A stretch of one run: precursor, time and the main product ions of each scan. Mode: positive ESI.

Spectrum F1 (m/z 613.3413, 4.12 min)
- dominant [> 50 %]: 613.341
- trace [≤ 5 %]: 303.047

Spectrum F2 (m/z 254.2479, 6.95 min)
- dominant [> 50 %]: 242.285, 124.086
- major [20–50 %]: 101.950
- minor [5–20 %]: 254.248, 252.118, 247.169, 243.286, 217.107, 215.087, 178.961, 166.097, 161.970, 160.987, 160.949, 143.957, 142.976, 135.925, 133.930, 133.086, 125.088, 116.972, 115.964, 114.955, 113.963, 107.966

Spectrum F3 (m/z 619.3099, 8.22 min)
- dominant [> 50 %]: 619.310
- minor [5–20 %]: 499.365
- trace [≤ 5 %]: 617.369

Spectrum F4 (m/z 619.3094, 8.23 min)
- dominant [> 50 %]: 619.310
- minor [5–20 %]: 499.360
- trace [≤ 5 %]: 617.362, 500.357, 265.099

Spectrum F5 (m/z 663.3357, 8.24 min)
- dominant [> 50 %]: 663.336
- trace [≤ 5 %]: 563.403, 543.377, 239.086

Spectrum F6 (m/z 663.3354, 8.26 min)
- dominant [> 50 %]: 663.335
- minor [5–20 %]: 543.389

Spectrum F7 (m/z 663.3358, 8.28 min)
- dominant [> 50 %]: 663.337
- minor [5–20 %]: 543.393

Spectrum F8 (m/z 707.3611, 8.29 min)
- dominant [> 50 %]: 707.361
- trace [≤ 5 %]: 705.450, 607.428

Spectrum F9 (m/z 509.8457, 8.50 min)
- dominant [> 50 %]: 508.333, 507.328
- minor [5–20 %]: 433.191, 421.214, 377.220, 333.194, 177.112, 171.061, 133.086
- trace [≤ 5 %]: 166.088

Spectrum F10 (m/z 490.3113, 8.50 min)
- dominant [> 50 %]: 490.310
- minor [5–20 %]: 487.799, 377.210, 375.208, 333.185, 289.169, 177.116, 166.089, 133.086

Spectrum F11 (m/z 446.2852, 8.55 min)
- dominant [> 50 %]: 446.285
- major [20–50 %]: 177.112
- minor [5–20 %]: 333.191, 289.154

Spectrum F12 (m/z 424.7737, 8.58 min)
- dominant [> 50 %]: 324.327
- minor [5–20 %]: 424.777, 325.328
- trace [≤ 5 %]: 385.179

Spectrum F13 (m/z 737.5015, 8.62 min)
- dominant [> 50 %]: 737.501
- trace [≤ 5 %]: 737.397

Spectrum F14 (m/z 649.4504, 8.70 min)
- dominant [> 50 %]: 649.451

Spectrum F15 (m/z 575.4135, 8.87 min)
- dominant [> 50 %]: 575.414
- trace [≤ 5 %]: 541.352

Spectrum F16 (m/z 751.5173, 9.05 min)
- dominant [> 50 %]: 751.517

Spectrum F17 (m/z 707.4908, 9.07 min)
- dominant [> 50 %]: 707.491
- trace [≤ 5 %]: 707.776

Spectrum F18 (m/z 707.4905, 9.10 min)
- dominant [> 50 %]: 707.492

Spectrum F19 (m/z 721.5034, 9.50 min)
- dominant [> 50 %]: 721.505

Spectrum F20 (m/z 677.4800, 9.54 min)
- dominant [> 50 %]: 677.481

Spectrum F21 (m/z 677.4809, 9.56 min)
- dominant [> 50 %]: 677.481

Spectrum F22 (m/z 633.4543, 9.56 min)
- dominant [> 50 %]: 633.453
- trace [≤ 5 %]: 479.308

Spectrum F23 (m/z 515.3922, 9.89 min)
- dominant [> 50 %]: 515.391
- minor [5–20 %]: 513.345

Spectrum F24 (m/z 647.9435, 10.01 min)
- dominant [> 50 %]: 144.076

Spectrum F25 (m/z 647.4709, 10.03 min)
- dominant [> 50 %]: 647.471

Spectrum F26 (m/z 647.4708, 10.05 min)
- dominant [> 50 %]: 647.472

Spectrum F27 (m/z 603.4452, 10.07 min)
- dominant [> 50 %]: 603.444
- trace [≤ 5 %]: 177.112

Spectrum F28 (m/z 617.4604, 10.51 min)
- dominant [> 50 %]: 617.461
- trace [≤ 5 %]: 617.222

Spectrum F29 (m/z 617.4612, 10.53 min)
- dominant [> 50 %]: 617.459

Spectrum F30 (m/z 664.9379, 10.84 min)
- dominant [> 50 %]: 664.937
- minor [5–20 %]: 657.370, 421.245, 377.212, 177.109, 166.087, 144.080, 133.083

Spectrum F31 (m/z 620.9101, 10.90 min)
- dominant [> 50 %]: 620.912
- minor [5–20 %]: 569.313, 377.222, 177.113, 144.077, 133.087

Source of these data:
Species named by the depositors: Homo sapiens
Mass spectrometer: maXis
Preparation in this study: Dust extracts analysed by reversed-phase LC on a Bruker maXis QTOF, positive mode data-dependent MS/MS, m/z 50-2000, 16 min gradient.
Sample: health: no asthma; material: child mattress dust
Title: Mattress Dust
MassIVE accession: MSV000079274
